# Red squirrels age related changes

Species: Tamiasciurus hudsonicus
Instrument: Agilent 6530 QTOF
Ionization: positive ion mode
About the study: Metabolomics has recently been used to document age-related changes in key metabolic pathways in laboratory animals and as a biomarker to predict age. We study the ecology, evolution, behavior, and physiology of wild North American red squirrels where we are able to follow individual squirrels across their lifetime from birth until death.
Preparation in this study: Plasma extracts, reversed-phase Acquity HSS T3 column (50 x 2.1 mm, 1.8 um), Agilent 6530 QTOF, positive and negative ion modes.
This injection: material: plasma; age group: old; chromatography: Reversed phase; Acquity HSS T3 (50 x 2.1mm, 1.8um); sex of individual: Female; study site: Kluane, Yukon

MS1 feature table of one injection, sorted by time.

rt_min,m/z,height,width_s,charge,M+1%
23.24,453.257,5.7e3,3,-,-
23.24,862.562,4.8e3,4,1,55
23.24,479.374,4.7e3,4,-,-
23.24,682.519,4.7e3,3,-,-
23.24,411.248,4.3e3,4,-,-
23.24,390.334,3.6e3,3,-,-
23.24,631.415,3.4e3,4,-,-
23.24,820.570,3.3e3,10,-,-
23.24,391.215,3.2e3,5,-,-
23.24,381.216,3.2e3,4,-,-
23.24,544.432,3.1e3,3,-,-
23.24,896.583,3.0e3,3,-,-
23.24,477.359,3.0e3,4,-,-
23.24,686.458,2.9e3,3,-,-
23.24,412.241,2.7e3,3,-,-
23.24,381.296,2.6e3,4,-,-
23.24,691.493,2.6e3,3,-,-
23.25,725.519,1.1e4,4,1,48
23.25,427.268,8.5e3,4,-,-
23.25,693.494,6.4e3,7,-,-
23.25,546.365,5.8e3,5,-,-
23.25,687.545,4.8e3,3,-,-
23.25,453.331,4.3e3,7,-,-
23.25,880.565,4.2e3,5,1,52
23.25,621.441,4.1e3,5,2,80
23.25,409.296,4.0e3,5,-,-
23.25,630.459,3.5e3,3,-,-
23.25,353.303,2.8e3,3,-,-
23.26,495.305,1.1e4,2,-,-
23.26,632.428,8.0e3,5,2,58
23.26,391.319,6.2e3,4,-,-
23.26,621.436,4.5e3,5,2,73
23.26,757.525,3.9e3,6,2,73
23.26,629.948,3.2e3,6,-,-
23.26,531.309,2.7e3,2,-,-
23.26,473.325,2.6e3,3,-,-
23.27,569.385,1.7e4,4,1,33
23.27,583.368,1.0e4,4,1,36
23.27,774.565,9.1e3,5,1,59
23.27,567.379,8.0e3,3,-,-
